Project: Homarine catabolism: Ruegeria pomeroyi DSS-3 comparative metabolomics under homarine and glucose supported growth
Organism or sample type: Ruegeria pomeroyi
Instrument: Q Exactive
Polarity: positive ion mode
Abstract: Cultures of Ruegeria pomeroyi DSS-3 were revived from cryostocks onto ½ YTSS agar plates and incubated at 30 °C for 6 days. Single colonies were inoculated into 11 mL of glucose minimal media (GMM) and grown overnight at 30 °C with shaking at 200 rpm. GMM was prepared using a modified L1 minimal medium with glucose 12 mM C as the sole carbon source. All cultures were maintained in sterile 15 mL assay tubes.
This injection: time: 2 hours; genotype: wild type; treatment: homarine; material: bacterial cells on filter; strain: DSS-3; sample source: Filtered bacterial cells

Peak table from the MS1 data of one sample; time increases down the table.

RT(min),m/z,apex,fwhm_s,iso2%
14.22,87.056,8.9e4,14,-
14.22,111.092,8.7e4,4,-
14.22,73.077,8.3e4,4,-
14.22,102.067,8.3e4,4,-
14.22,89.072,8.0e4,4,-
14.22,85.077,7.9e4,5,-
14.22,140.082,7.7e4,4,-
14.22,115.087,6.4e4,6,-
14.22,99.092,6.1e4,6,-
14.22,117.103,5.6e4,7,-
14.22,100.087,5.0e4,6,-
14.22,129.102,4.8e4,7,-
14.22,126.066,4.5e4,16,-
14.22,76.076,4.2e4,5,-
14.22,89.035,4.2e4,6,-
14.22,236.985,4.0e4,17,-
14.22,114.066,4.0e4,6,-
14.22,145.097,3.9e4,8,-
14.22,100.051,3.4e4,10,-
14.22,147.984,3.3e4,8,-
14.22,210.058,3.2e4,18,-
14.22,810.907,2.9e4,20,-
14.22,156.102,2.5e4,72,-
14.22,119.083,2.4e4,16,-
14.22,152.082,2.2e4,16,-
14.22,130.061,2.1e4,50,-
14.22,150.103,2.0e4,15,-
14.22,293.991,1.8e4,11,-
14.22,114.055,1.7e4,26,-
14.22,171.077,1.6e4,23,-
14.23,391.958,1.9e5,11,24
14.23,232.991,9.8e4,8,-
14.23,367.971,7.3e4,18,-
14.23,262.034,6.5e4,14,-
14.23,249.020,6.1e4,10,-
14.23,134.027,5.7e4,10,-
14.23,765.495,5.2e4,11,-
14.23,278.012,2.5e4,15,-
14.23,651.499,2.5e4,11,-
14.23,254.973,2.1e4,9,-
14.23,97.065,1.9e4,45,-
14.23,139.979,1.7e4,15,-
14.23,164.107,1.6e4,20,-
14.25,465.926,1.8e5,13,34
14.25,365.011,1.6e5,8,-
14.25,317.991,1.3e5,13,22
14.25,575.977,1.1e5,8,-
14.25,221.008,8.9e4,18,21
14.25,482.965,7.0e4,12,-
14.25,366.909,6.9e4,11,-
14.25,580.919,6.9e4,17,-
14.25,481.904,6.7e4,11,-
14.25,294.975,6.1e4,11,-
14.25,116.002,6.0e4,9,-
14.25,880.488,5.9e4,12,32
14.25,250.026,5.7e4,9,-
14.25,350.932,5.6e4,10,-
14.25,134.025,5.5e4,9,-
14.25,179.010,5.5e4,15,-
14.25,407.936,4.4e4,12,-
14.25,364.014,4.2e4,6,-
14.25,153.957,3.9e4,12,-
14.25,582.917,3.7e4,9,-
14.25,650.501,3.6e4,11,-
14.25,204.995,3.4e4,16,-
14.25,596.898,3.2e4,18,-
14.25,577.973,3.2e4,6,-
14.25,345.989,3.1e4,6,-
14.25,711.891,3.0e4,22,-
14.25,536.166,2.8e4,55,-
14.25,94.546,2.7e4,14,-
14.25,690.972,2.6e4,9,-
14.25,535.507,1.8e4,11,-
14.25,268.951,1.7e4,22,-
14.25,97.084,1.6e4,18,-
14.25,226.053,1.6e4,43,-
14.26,276.965,1.5e5,13,23
14.26,292.942,1.2e5,13,-
14.26,218.975,1.0e5,16,-
14.26,141.000,7.7e4,15,-
14.26,460.983,7.7e4,7,-
14.26,597.959,7.4e4,17,-
14.26,695.914,5.2e4,22,-
14.26,67.042,2.7e4,40,-
14.26,596.996,2.1e4,6,-
14.26,232.999,1.9e4,6,-
14.26,368.942,1.8e4,15,-
14.28,235.951,4.3e4,20,-
14.28,336.002,2.2e4,9,-
14.28,183.102,2.0e4,30,-
14.28,765.994,1.7e4,5,-
14.28,169.122,1.6e4,45,-
14.29,256.264,2.9e4,50,-
14.33,164.136,1.9e4,22,-
14.34,171.084,1.7e4,173,-
14.36,228.232,1.8e4,43,-
14.36,355.368,1.7e4,24,-
14.38,248.077,5.2e4,10,-
14.39,712.953,4.4e4,24,-
14.39,827.946,2.7e4,21,-
14.41,279.159,3.3e4,24,-
14.41,700.869,3.0e4,7,-
14.41,154.086,2.0e4,64,-
14.41,815.860,1.6e4,6,-
14.42,602.914,2.2e4,6,-
14.42,372.926,2.1e4,8,-
14.42,585.875,2.0e4,11,-
14.42,601.853,2.0e4,6,-
14.42,472.878,1.8e4,9,-
14.42,487.920,1.7e4,6,-
14.44,215.081,1.6e5,9,-
14.44,470.881,4.7e4,9,-
14.44,475.837,3.1e4,8,-
14.44,106.053,2.2e4,24,-
14.44,486.858,1.9e4,9,-
14.46,396.914,5.9e4,9,27
14.46,176.962,3.7e4,13,-
14.46,220.916,3.0e4,17,-
14.46,367.094,3.0e4,141,-
14.46,240.906,2.1e4,10,-
14.46,412.891,2.0e4,7,-
14.46,168.990,1.8e4,11,-
14.46,374.941,1.8e4,17,-
14.46,417.845,1.7e4,12,-
14.46,108.057,1.6e4,33,-
14.48,257.933,5.6e4,11,-
14.48,147.077,5.5e4,21,-
14.48,401.869,3.1e4,11,-
14.48,281.920,2.3e4,8,-
14.48,190.972,1.6e4,8,-
14.49,262.888,9.7e4,18,-
14.49,322.947,6.4e4,14,-
14.49,278.862,4.4e4,13,-
14.49,338.924,3.2e4,14,-
14.49,382.837,2.8e4,6,-
14.49,344.928,1.9e4,9,-
14.49,297.897,1.8e4,17,-
14.51,183.965,7.1e4,30,-
14.51,270.148,4.4e4,9,-
14.51,158.913,4.2e4,21,-
14.51,266.006,2.0e4,46,-
14.51,199.181,1.9e4,64,-
14.52,224.979,1.3e5,67,-
14.52,138.091,7.3e4,81,-
14.52,130.050,6.9e4,21,-
14.52,284.870,1.7e4,24,-
14.54,148.061,1.3e5,21,-
14.54,193.159,1.7e4,91,-
14.54,319.878,1.7e4,17,-
14.56,303.902,2.8e4,16,-
14.56,356.076,2.0e4,10,-
14.56,325.884,1.7e4,24,-
14.57,198.944,2.2e4,31,-
14.59,164.921,1.1e5,68,-
14.59,86.061,8.7e4,77,-
14.59,223.945,7.2e4,84,-
14.59,239.923,2.9e4,85,-
14.59,379.897,2.7e4,18,-
14.62,75.056,1.3e5,21,-
14.62,69.045,6.7e4,5,-
14.62,89.072,6.7e4,5,-
14.62,103.087,6.6e4,4,-
14.62,102.067,6.5e4,4,-
14.62,85.077,5.5e4,7,-
14.62,89.035,4.9e4,4,-
14.62,76.076,4.4e4,5,-
14.62,73.077,4.4e4,5,-
14.62,179.035,2.1e4,19,-
14.62,284.004,1.7e4,20,-
14.64,297.057,3.8e4,19,-
14.65,180.895,3.6e4,58,-
14.65,316.952,1.6e4,47,-
14.67,282.970,2.7e4,95,-
14.67,225.980,2.0e4,35,-
14.69,87.092,1.3e5,4,-
14.69,156.991,1.3e5,5,-
14.69,111.092,8.1e4,4,-
14.69,117.066,7.1e4,4,-
14.69,126.066,4.3e4,30,-
14.69,131.082,4.2e4,11,-
14.69,117.103,4.1e4,10,-
14.69,115.087,3.9e4,8,-
14.69,109.076,3.8e4,5,-
14.69,127.050,3.5e4,10,-
14.69,100.051,3.4e4,4,-
14.69,136.087,2.9e4,7,-
14.69,129.102,2.8e4,8,-
14.69,128.082,2.8e4,8,-
14.69,146.093,2.8e4,50,-
14.69,141.066,2.7e4,13,-
14.69,145.097,2.6e4,18,-
14.69,154.098,2.2e4,7,-
14.69,139.050,2.2e4,43,-
14.69,133.061,2.0e4,61,-
14.70,166.139,1.7e4,11,-
14.72,143.048,4.2e4,8,-
14.72,318.893,1.9e4,39,-
14.72,322.956,1.6e4,31,-
14.75,261.121,2.1e4,57,-
14.75,242.990,2.1e4,55,-
